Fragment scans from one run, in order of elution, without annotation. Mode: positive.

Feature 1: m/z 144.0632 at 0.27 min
83.9404 17; 98.9864 18; 105.0278 12; 110.0736 17; 113.0733 24
115.9482 5; 130.0867 15; 144.0630 100

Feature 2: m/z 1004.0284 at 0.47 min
483.8633 27; 524.9156 24; 731.3908 23; 759.4695 24; 828.0185 21
876.1954 24; 883.3554 21; 904.3699 28; 943.9959 100; 944.9863 31

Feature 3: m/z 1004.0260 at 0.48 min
164.9235 33; 173.9647 35; 198.0877 38; 214.0775 35; 358.8828 45
561.9966 33; 755.7718 45; 790.4418 32; 835.7498 32; 943.9993 100

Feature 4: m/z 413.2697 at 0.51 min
131.0073 100; 139.9920 100; 156.9697 57; 160.1346 86; 219.1298 73
341.2279 63; 348.9432 57; 369.2298 67; 394.8996 59; 411.3409 71

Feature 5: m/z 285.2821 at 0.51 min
136.9710 21; 178.9850 19; 199.9659 20; 205.1947 23; 220.9512 22
254.9431 20; 258.1945 27; 268.2679 22; 283.1263 19; 285.2806 100

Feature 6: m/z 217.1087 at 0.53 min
174.9925 34; 180.1103 22; 197.0080 32; 197.0862 22; 199.0552 30
199.1086 22; 209.0813 24; 215.0833 27; 215.1767 26; 217.1050 100

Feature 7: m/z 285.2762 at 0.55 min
143.9663 27; 154.8774 23; 192.0177 23; 197.9309 24; 209.0152 25
209.1908 22; 232.8816 26; 238.0485 24; 265.2160 22; 285.2756 100

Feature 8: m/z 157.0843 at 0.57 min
106.9912 43; 112.9517 46; 116.9725 20; 117.9341 34; 139.9780 27
141.0892 35; 141.9557 34; 155.0385 41; 157.0831 100

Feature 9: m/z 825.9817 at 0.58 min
167.9388 88; 199.0946 72; 203.1134 69; 212.9146 79; 247.9316 72
299.9343 68; 357.9100 100; 397.4627 100; 426.1641 83; 693.9481 66

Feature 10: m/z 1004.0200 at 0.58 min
325.0187 39; 334.1482 30; 369.1306 34; 436.4759 48; 467.7634 28
598.1905 52; 672.4576 34; 852.0648 27; 943.9915 100; 945.0023 49

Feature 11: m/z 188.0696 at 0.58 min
75.8734 42; 87.9099 41; 115.0498 61; 117.0543 48; 125.9882 48
144.9590 47; 145.9234 57; 146.0639 59; 147.9502 47; 188.0667 100

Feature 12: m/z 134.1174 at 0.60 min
113.9636 53; 116.0852 62; 132.1236 100

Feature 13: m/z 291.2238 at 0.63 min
139.0401 16; 140.1050 20; 144.1000 17; 160.0566 18; 160.1313 100
161.1300 17; 247.0924 15; 273.2170 27; 274.2199 25; 289.2163 15

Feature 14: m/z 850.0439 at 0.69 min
503.8389 19; 627.9552 20; 700.4398 24; 740.3903 25; 808.0007 100
808.6233 31; 808.9938 23; 823.0441 18; 847.9617 23; 850.0500 48

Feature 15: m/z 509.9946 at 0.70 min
154.9864 71; 204.0077 90; 227.0092 69; 328.9271 71; 361.0239 65
433.2761 78; 458.8237 80; 469.8660 65; 471.0790 100; 477.2976 84

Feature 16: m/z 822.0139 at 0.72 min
188.0673 69; 244.0301 69; 429.2384 64; 493.1044 62; 529.4714 71
562.5303 100; 599.8464 62; 714.9189 78; 732.3924 64; 822.0204 73

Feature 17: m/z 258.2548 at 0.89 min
97.1006 72; 133.1069 95; 191.1778 66; 221.0374 61; 223.0535 79
230.0268 79; 237.2205 75; 239.1400 95; 240.1505 97; 256.1747 100

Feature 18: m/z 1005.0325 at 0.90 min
658.5604 21; 661.3978 17; 688.5769 17; 747.6591 18; 761.2095 18
866.4679 17; 922.0366 17; 943.9822 100; 945.0015 30; 970.1293 18

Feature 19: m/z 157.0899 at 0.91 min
95.0834 71; 97.9712 56; 100.9322 81; 110.0735 81; 116.9725 83
130.0616 83; 139.0730 100; 141.0936 67; 155.1178 78

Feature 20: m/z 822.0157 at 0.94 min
227.0513 100; 391.2896 73; 429.2386 73; 546.8434 65; 552.6480 62
684.6607 60; 722.8321 64; 734.1602 67; 765.8286 75; 769.9922 64

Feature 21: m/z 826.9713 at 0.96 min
236.8312 44; 329.7646 33; 638.8641 32; 694.9365 31; 695.9651 32
701.6046 37; 711.8841 38; 738.9077 30; 798.0590 41; 826.9611 100

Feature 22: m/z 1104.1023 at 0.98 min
181.0819 100; 182.9687 23; 183.0958 60; 875.7597 20; 913.5620 20
941.3431 25; 943.9860 21; 959.3675 21; 1012.5276 26; 1063.9900 20

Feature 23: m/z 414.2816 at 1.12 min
155.1078 74; 246.9392 100; 295.2002 69; 317.0812 67; 337.1889 57
369.2261 78; 386.2277 80; 395.0262 65; 398.9875 67; 406.3553 69

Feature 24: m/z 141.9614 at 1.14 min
91.9980 59; 118.0467 83; 121.9700 93; 124.9583 63; 124.9738 72
125.0918 74; 125.9837 74; 127.0739 100; 139.9827 91

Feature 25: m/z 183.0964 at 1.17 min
97.9667 40; 100.9322 25; 118.9393 15; 130.8821 14; 139.9685 17
141.9596 55; 142.9604 14; 159.9649 16; 181.0972 18; 183.0987 100

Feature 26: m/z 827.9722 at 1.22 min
205.0692 15; 243.9957 21; 469.9174 13; 592.8818 13; 672.7822 16
693.9683 11; 693.9774 16; 739.9079 12; 825.3974 14; 825.9675 100

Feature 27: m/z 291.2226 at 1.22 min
87.0054 14; 97.0533 30; 134.1096 22; 140.1074 22; 141.1151 25
160.1312 100; 182.0840 28; 271.1046 22; 273.2177 71; 289.2094 27

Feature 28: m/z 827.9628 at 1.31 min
88.0742 27; 135.9923 46; 248.9259 30; 263.9089 32; 299.9341 30
339.8961 29; 343.9760 35; 696.0540 30; 825.9775 100; 827.9650 60

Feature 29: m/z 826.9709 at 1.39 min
166.0280 35; 247.8970 31; 319.9581 34; 361.7766 32; 454.7914 34
469.9152 43; 579.9370 36; 695.9594 35; 750.2783 32; 826.9620 100

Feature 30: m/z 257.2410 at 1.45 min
123.1120 100; 171.9625 71; 178.9185 93; 183.1060 64; 224.0832 66
236.9383 63; 250.7471 87; 254.7907 79; 255.0512 80; 255.1177 80

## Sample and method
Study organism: Homo sapiens
Instrument: maXis
Data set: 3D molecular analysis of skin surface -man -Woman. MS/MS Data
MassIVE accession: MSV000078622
